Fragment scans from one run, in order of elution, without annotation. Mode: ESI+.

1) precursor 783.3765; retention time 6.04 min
strong (>30%): 483.2830 601.3296 663.3494 721.3757 723.3467 779.3767 781.3995
medium (5-30%): 145.0988 173.1341 541.3118 543.2965 661.3681 724.3492 742.3869

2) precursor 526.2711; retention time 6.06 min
strong (>30%): 147.1181 203.1802 405.2244 465.2472 526.2698
medium (5-30%): 119.0887 133.0976 148.1215 204.1836 345.2014 406.2344 463.2685 466.2485 523.2870

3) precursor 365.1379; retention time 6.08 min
strong (>30%): 365.1399
medium (5-30%): 77.0071 128.1079 132.9567 144.0828 185.1549 214.0372 215.0971 239.0818 243.0906 263.0982 275.1376 305.2116 337.1828

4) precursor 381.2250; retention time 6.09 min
strong (>30%): 381.2270
medium (5-30%): 261.1868 321.2081
weak (<5%): 83.0100 137.1344 185.0279 215.0731 221.1584 225.0833 251.0947 321.1523 322.2189 370.2148 376.7879

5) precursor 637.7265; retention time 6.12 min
strong (>30%): 89.0609 121.0664 133.0863 177.1138 188.1086 407.2011 632.3845 635.3401 637.7230
medium (5-30%): 87.0452 131.0701 166.0931 532.3345 636.0714

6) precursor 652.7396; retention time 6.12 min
strong (>30%): 85.1013 89.0599 133.0841 652.7350
medium (5-30%): 87.0440 168.1057 177.1141 199.1215 221.1416 291.2316 451.2393 471.2725 645.0710 647.4069

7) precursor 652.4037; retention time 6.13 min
strong (>30%): 89.0607 133.0855 188.1079 210.1192 336.8732 647.0612 652.3985
medium (5-30%): 85.1011 124.0805 144.0777 228.1349 276.1557 311.1996 451.2245

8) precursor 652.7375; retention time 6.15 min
strong (>30%): 87.0442 89.0604 133.0850 177.1154 247.1998 291.2317 298.1735 330.7390 407.2047 507.2979 591.3179 650.7515 651.0793 652.7352

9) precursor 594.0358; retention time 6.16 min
strong (>30%): 85.1012 89.0612 133.0867 177.1107 188.1033 592.0449 594.0381
medium (5-30%): 127.1458 147.0793 210.1184 221.1335 298.1673 451.2310 592.3741

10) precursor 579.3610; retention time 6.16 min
strong (>30%): 85.1026 89.0605 133.0870 144.0826 155.1006 177.1118 210.1162 221.1371 247.2052 333.2183 407.2036 451.2295 574.0114
medium (5-30%): 121.0622

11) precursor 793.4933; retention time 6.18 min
strong (>30%): 89.0618 133.0858 791.0021 791.4979
medium (5-30%): 117.0912 147.0809 166.0905 177.1140 227.2026 247.2042 265.1680 291.2302 495.2658 750.4290

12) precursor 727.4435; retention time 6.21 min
strong (>30%): 227.2005 724.9573 725.4576 727.4369
medium (5-30%): 85.1025 87.0456 89.0602 133.0858 177.1125 221.1386 228.2052 243.1578 291.2334 725.3707

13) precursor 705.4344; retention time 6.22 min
strong (>30%): 227.2010 702.4971 702.9485 703.4456
medium (5-30%): 89.0601 133.0856 177.1141 228.2058 247.2074 291.2312 507.2798 685.4684 694.9327 703.5039

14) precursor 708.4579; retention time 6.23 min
strong (>30%): 705.4236 705.9237 708.4589
medium (5-30%): 133.0868 706.4259
weak (<5%): 89.0596 177.1148 221.1369 507.2781 706.9269

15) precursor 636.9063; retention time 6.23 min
strong (>30%): 89.0606 133.0865 227.2018 636.9070
medium (5-30%): 87.0454 177.1145 210.1164 247.2060 579.3152 628.3933 628.9018 633.3795 634.4097 635.3853

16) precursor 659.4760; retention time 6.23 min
strong (>30%): 227.2008
medium (5-30%): 89.0606 133.0871 177.1129 228.2056 247.2062 641.4449 659.4771
weak (<5%): 121.0641 124.0821 221.1400 656.4414 656.9464

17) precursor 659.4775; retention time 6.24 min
strong (>30%): 227.2007
medium (5-30%): 89.0607 133.0860 177.1117 221.1402 228.2055 641.4479 659.4734
weak (<5%): 642.4537

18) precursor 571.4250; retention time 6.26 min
strong (>30%): 227.2010
medium (5-30%): 133.0858 228.2039 553.3958 571.4236
weak (<5%): 89.0600

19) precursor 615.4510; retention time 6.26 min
strong (>30%): 227.2011
medium (5-30%): 89.0605 133.0858 228.2039 597.4191 615.4495
weak (<5%): 177.1141

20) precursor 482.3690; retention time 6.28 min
strong (>30%): 227.2023
medium (5-30%): 228.2048 465.3414 466.3443 482.3665

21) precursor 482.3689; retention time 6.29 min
strong (>30%): 227.2022
medium (5-30%): 85.1029 177.1142 228.2034 465.3453 466.3451 479.2639 482.3709
weak (<5%): 127.1521 133.0874 419.2385

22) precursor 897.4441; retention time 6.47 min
strong (>30%): 895.4605 897.4505
medium (5-30%): 536.3416 537.3215 597.3445 655.3846 657.3593 715.4055 718.3834 775.4233 777.3875 835.4434 837.4335 894.4694

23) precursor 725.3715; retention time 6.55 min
strong (>30%): 725.3761
medium (5-30%): 485.2834 545.3015 605.3347 663.3669 665.3530 723.3922
weak (<5%): 283.2418 284.2463 425.2628 486.2947 546.3130 603.3562 666.3611

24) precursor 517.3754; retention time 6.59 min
strong (>30%): 517.3698
medium (5-30%): 80.0555 94.0750 175.1115 181.1016 303.1626 514.8141
weak (<5%): 130.0829 133.1042 135.0160 244.1268 450.7628 454.3300 488.7393

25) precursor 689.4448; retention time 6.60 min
strong (>30%): 689.4410
medium (5-30%): 79.0533 131.0696 144.0779 221.1375 242.2883 279.8168 387.2560 507.2991 530.6420 532.2811 549.5057 626.8487 676.4208

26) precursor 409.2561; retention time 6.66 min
strong (>30%): 409.2590
medium (5-30%): 85.1021 107.0864 123.1146 126.0621 187.1514 289.2136 295.1508 321.2055 348.2695 349.2400 350.2339 353.1705 407.2551

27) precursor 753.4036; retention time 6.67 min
strong (>30%): 753.4020
medium (5-30%): 513.3218 573.3452 633.3543 693.3741 694.3873 751.4283
weak (<5%): 453.3003 571.3547 574.3408 634.3600 691.4161 749.4531 751.5142

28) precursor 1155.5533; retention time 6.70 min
strong (>30%): 1153.5786 1155.5602
medium (5-30%): 157.1090 735.4146 793.4589 796.4415 915.4802 975.4984 993.5283 1035.5145 1095.5389 1096.5341 1097.5383 1153.3821

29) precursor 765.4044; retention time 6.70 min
strong (>30%): 765.4094
medium (5-30%): 173.1268 406.2862 465.2904 525.3184 526.3226 561.2433 585.3450 641.8370 645.3689 684.6825 703.4066 705.3847 763.5338

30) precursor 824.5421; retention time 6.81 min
strong (>30%): 824.5443
weak (<5%): 119.0893 163.1507 256.2367 282.2408 423.3348 523.3093 595.3252 596.3305 705.3981 763.4147 764.4612 766.4461 821.5131

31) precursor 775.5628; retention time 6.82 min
strong (>30%): 255.2327 775.5600
medium (5-30%): 89.0599 133.0849 134.0854 256.2357 551.3034 669.4811 757.5355
weak (<5%): 177.1102 184.1207

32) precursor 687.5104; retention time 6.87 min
strong (>30%): 255.2327
medium (5-30%): 133.0858 256.2354 669.4807 687.5093
weak (<5%): 670.4812

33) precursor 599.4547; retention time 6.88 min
strong (>30%): 255.2333
medium (5-30%): 133.0860 177.1135 256.2359 581.4249 582.4297 599.4569

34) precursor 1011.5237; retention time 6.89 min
strong (>30%): 1009.5370 1011.5103
medium (5-30%): 185.1291 531.3448 651.3786 711.4073 771.4341 772.4471 829.4849 831.4513 891.4665 949.5082 951.4926 952.5044

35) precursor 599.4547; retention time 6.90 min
strong (>30%): 255.2330
medium (5-30%): 133.0875 256.2348 581.4292 582.4290 599.4546
weak (<5%): 89.0605

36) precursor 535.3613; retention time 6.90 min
strong (>30%): 255.2314 535.3576
weak (<5%): 89.0629 256.2375 257.2404

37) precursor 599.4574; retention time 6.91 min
strong (>30%): 255.2323
medium (5-30%): 256.2341 581.4289 582.4285 599.4546

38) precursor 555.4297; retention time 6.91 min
strong (>30%): 255.2334
medium (5-30%): 89.0608 256.2359 537.3977 538.4078 553.3353
weak (<5%): 259.2450 555.4346

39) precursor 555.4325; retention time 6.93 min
strong (>30%): 255.2324 553.3339
medium (5-30%): 89.0613 256.2337 493.3052 537.4023 538.3981 555.4343
weak (<5%): 133.0867

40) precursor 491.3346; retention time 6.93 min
strong (>30%): 255.2325 491.3352
medium (5-30%): 95.0864 133.0828 163.1452 177.1698 233.2277 256.2384 353.2678 373.2694 375.2500 413.2927 433.2925 435.2768

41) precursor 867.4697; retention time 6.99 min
strong (>30%): 865.4888 867.4714
medium (5-30%): 507.3498 565.3848 567.3704 568.3651 592.9925 625.3962 627.3873 687.4107 747.4262 806.4746 807.4628 808.4533

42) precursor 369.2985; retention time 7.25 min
strong (>30%): 369.2943
medium (5-30%): 135.1191 198.1445 216.9225 352.3278 353.2718 353.3103 355.1772 367.2163 367.3334

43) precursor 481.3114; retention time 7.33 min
strong (>30%): 283.2647 481.3058
medium (5-30%): 80.9487 89.0582 95.0828 103.0372 118.0004 133.0892 177.1162 221.1386 237.1198 239.2425 268.0829 479.7808

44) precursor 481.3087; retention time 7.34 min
strong (>30%): 283.2634 481.3077
medium (5-30%): 239.2376 284.2642
weak (<5%): 99.0780 123.1145 132.0760 133.1045 144.0734 149.0439 232.1322 415.2585 470.3264 479.2670

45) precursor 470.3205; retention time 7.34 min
strong (>30%): 283.2630
medium (5-30%): 89.0543 93.0712 96.0881 189.0556 217.1969 237.2198 285.1748 298.0793 347.2238 352.2166 468.2554 468.5396

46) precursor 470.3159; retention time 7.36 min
strong (>30%): 81.0675 89.0585 99.1100 121.1031 123.1139 133.0854 140.9577 237.2270 239.2409 284.2688 307.2213 353.2094 416.9660 460.3951

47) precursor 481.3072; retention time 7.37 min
strong (>30%): 283.2602 481.3097
medium (5-30%): 199.1768 250.1628 349.3165 354.8226 413.1320 422.3006 465.3499 478.7964 479.2662 479.3475
weak (<5%): 284.2620 285.7875

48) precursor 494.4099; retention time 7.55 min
strong (>30%): 283.2632
medium (5-30%): 162.1259 177.1101 186.1400 235.8752 283.1952 284.2597 301.2778 389.7457 432.3649 435.2888 457.3344 477.3856 481.2573

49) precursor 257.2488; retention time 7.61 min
strong (>30%): 257.2495
medium (5-30%): 75.0436 85.1048 97.1045 103.0738 135.1164 153.1292 159.1396 203.9533
weak (<5%): 143.1074

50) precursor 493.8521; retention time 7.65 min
strong (>30%): 98.9840 107.0435 133.0859 175.1345 233.1724 253.1376 254.1475 276.1607 282.3394 313.3103 375.2778 415.2691 463.2766 483.2630

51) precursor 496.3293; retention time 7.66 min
strong (>30%): 494.5651 496.3343
medium (5-30%): 117.0875 166.0867 177.1266 259.1045 345.2527 350.1648 373.2115 416.2656 437.1529 439.8037 453.3459 485.3400

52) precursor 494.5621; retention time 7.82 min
strong (>30%): 97.0997 98.9850 139.1136 175.1488 183.1785 227.2121 229.1374 242.2822 318.3237 404.8175 431.8379 458.3529 477.3749 492.2288

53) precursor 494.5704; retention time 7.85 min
strong (>30%): 494.5637
medium (5-30%): 85.0995 177.1184 177.1342 185.0276 200.1692 205.1958 212.2357 255.2303 268.1838 275.1946 283.1744 333.1188 364.1789

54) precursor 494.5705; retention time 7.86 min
strong (>30%): 494.5687
medium (5-30%): 88.0507 98.9845 133.0871 173.1585 177.1170 195.1259 298.2780 309.1675 311.3013 312.3047 398.2373 451.9260 478.1383

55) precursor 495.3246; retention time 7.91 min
strong (>30%): 495.3281
medium (5-30%): 81.0314 87.0411 95.0762 98.9861 103.0371 124.0817 157.1206 177.1151 179.0489 311.2997 347.0366 373.3094 457.3414

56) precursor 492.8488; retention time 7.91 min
strong (>30%): 98.9860 99.1186 141.0907 201.1625 233.1833 242.2836 272.1323 283.1858 311.2936 365.8070 465.2517 492.8445
medium (5-30%): 236.9125 491.1147

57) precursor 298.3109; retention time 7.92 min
strong (>30%): 298.3131
medium (5-30%): 256.2653
weak (<5%): 85.1001 122.9544 140.0693 258.2744 281.3043 296.3044

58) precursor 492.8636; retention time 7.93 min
strong (>30%): 82.0766 99.0799 162.9042 173.1509 204.9402 265.0170 299.1548 311.3081 322.1385 329.1970 342.0359 461.8560 490.4612 491.2963

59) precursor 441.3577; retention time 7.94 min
strong (>30%): 441.3528
medium (5-30%): 81.0716 204.1324 211.8627 223.1366 285.1308 439.2308 439.3308
weak (<5%): 174.9631 416.2957 438.5041 439.5053

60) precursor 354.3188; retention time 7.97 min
strong (>30%): 331.3022 354.3182
medium (5-30%): 77.0058 85.1047 99.0618 111.1205 115.0613 117.0741 173.1430 291.7766 313.2906 332.3134 333.3155 352.3510

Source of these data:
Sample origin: Homo sapiens
Acquired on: maXis impact HD
Material: stool (fecal swab)
Method: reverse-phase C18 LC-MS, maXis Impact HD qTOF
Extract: 90% ethanol-water
Study: American Gut Phase 1 - Metabolomics
Repository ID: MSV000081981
